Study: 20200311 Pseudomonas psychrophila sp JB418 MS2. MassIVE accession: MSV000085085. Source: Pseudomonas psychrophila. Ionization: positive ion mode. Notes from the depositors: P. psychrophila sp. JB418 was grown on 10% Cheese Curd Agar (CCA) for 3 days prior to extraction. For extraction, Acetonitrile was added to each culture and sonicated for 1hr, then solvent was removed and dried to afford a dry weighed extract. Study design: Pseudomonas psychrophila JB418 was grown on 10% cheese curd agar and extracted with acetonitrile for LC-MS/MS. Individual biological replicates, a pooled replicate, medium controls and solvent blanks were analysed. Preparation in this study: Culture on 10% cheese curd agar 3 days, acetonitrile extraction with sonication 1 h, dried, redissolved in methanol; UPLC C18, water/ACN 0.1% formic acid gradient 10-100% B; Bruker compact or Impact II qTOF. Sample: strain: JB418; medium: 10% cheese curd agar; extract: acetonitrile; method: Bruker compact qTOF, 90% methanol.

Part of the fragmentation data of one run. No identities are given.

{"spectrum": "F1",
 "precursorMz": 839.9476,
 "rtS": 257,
 "Mz": [147.0873, 155.0823, 162.1099, 183.1502, 185.1660, 207.0829, 213.1602, 217.1333, 218.1407, 233.1383, 244.1298, 245.1354, 263.1444, 365.2318, 376.2206, 652.3339, 652.8418, 733.8942],
 "height": [7, 14, 7, 18, 19, 9, 27, 16, 7, 7, 100, 25, 10, 9, 8, 15, 12, 9]}

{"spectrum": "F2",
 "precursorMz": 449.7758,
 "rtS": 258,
 "Mz": [154.0950, 156.1065, 169.1091, 183.1459, 186.1339, 187.1649, 197.1302, 204.0322, 214.1357, 217.1435, 231.1693, 232.1706, 252.1554, 269.1519, 278.1571, 346.1187, 397.4644, 424.1774],
 "height": [22, 15, 33, 18, 32, 16, 22, 16, 22, 30, 100, 29, 14, 15, 80, 15, 14, 16]}

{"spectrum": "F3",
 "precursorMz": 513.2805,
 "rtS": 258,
 "Mz": [148.0633, 171.1487, 172.1519, 195.1123, 195.1315, 209.0896, 217.1336, 227.0998, 245.1099, 246.1142, 308.6831, 342.1790, 405.7247, 448.9179, 455.2634, 455.3006, 456.2652, 472.2914],
 "height": [9, 53, 11, 11, 8, 8, 17, 11, 100, 11, 9, 9, 14, 8, 15, 11, 11, 8]}

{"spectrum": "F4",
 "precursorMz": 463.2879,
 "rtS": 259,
 "Mz": [181.0684, 182.0573, 183.0890, 191.1177, 192.1233, 203.1451, 209.0649, 219.1122, 220.1162, 245.1900, 253.1618, 267.0945, 288.2030, 312.8612, 322.1941, 324.2238, 332.1987, 338.1913],
 "height": [11, 12, 12, 100, 31, 11, 13, 47, 12, 14, 11, 18, 22, 12, 16, 16, 13, 12]}

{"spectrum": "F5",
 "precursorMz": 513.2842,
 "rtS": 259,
 "Mz": [148.0755, 167.1228, 171.1526, 171.1793, 195.1246, 199.1437, 201.1521, 233.0973, 245.1137, 272.7864, 314.7397, 342.1773, 403.7603, 417.8946, 435.2833, 455.2594, 455.2944, 472.3159],
 "height": [12, 23, 32, 23, 14, 14, 16, 12, 100, 14, 13, 30, 12, 13, 31, 20, 12, 12]}

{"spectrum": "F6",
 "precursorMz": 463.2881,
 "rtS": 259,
 "Mz": [157.1273, 175.1202, 191.1190, 192.1244, 219.1139, 220.1192, 223.1550, 226.0847, 233.1638, 245.1872, 245.2212, 288.2018, 305.1623, 306.0748, 322.1852, 324.0736, 401.2063, 435.3032],
 "height": [12, 17, 100, 12, 20, 11, 11, 12, 18, 24, 10, 10, 12, 11, 13, 10, 12, 11]}

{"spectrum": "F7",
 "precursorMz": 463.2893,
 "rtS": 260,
 "Mz": [155.0165, 175.1035, 191.1167, 192.1188, 217.1318, 219.1160, 220.1267, 223.0770, 233.1684, 234.1676, 245.1869, 253.1668, 279.8733, 285.9958, 288.1974, 315.8627, 324.0753, 374.1809],
 "height": [7, 6, 100, 22, 7, 34, 7, 6, 13, 9, 17, 13, 6, 6, 10, 6, 6, 6]}

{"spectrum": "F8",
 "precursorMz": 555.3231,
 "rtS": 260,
 "Mz": [169.1471, 182.0808, 185.1668, 199.1753, 200.1416, 209.0882, 233.1652, 234.1685, 253.1734, 261.1632, 262.1612, 281.1572, 295.1702, 322.1988, 363.8607, 367.1550, 379.3693, 501.2962],
 "height": [6, 14, 16, 6, 6, 6, 100, 14, 8, 33, 11, 7, 21, 6, 6, 7, 7, 6]}

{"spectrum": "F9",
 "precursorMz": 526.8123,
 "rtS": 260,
 "Mz": [152.0802, 155.0818, 183.1520, 198.1352, 211.1422, 239.1597, 244.1331, 326.1967, 390.7315, 391.2382, 392.1320, 404.7228, 405.2327, 415.8791, 420.4286, 435.2764, 447.2952, 447.7643],
 "height": [13, 12, 18, 13, 27, 19, 16, 13, 19, 13, 14, 100, 19, 15, 14, 13, 14, 16]}

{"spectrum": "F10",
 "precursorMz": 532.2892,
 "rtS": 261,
 "Mz": [169.0983, 183.1527, 199.1060, 217.1294, 217.1584, 219.1508, 231.1674, 247.1404, 248.1378, 291.1647, 316.1502, 318.1773, 350.1762, 350.2051, 393.1536, 406.7161, 450.2559, 463.2781],
 "height": [20, 19, 39, 26, 27, 100, 54, 84, 21, 23, 36, 29, 31, 22, 19, 24, 23, 25]}

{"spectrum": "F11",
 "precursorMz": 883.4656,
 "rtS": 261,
 "Mz": [147.0759, 155.0839, 173.1289, 183.1554, 201.1236, 237.1237, 244.1278, 245.1245, 252.1103, 269.1512, 300.1960, 321.1287, 339.1406, 360.2034, 463.2619, 474.2813, 652.3345, 883.4735],
 "height": [12, 14, 53, 8, 44, 7, 100, 10, 19, 8, 38, 10, 10, 8, 19, 7, 12, 9]}

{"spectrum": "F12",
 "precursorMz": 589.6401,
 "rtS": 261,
 "Mz": [147.0841, 155.0856, 173.1305, 174.1302, 183.1501, 201.1223, 217.1287, 244.1292, 245.1295, 277.1040, 300.1888, 371.1999, 451.6788, 470.7101, 510.4778, 522.0928, 530.2776, 531.2805],
 "height": [22, 22, 94, 17, 24, 46, 23, 100, 32, 13, 52, 14, 15, 14, 12, 12, 18, 12]}
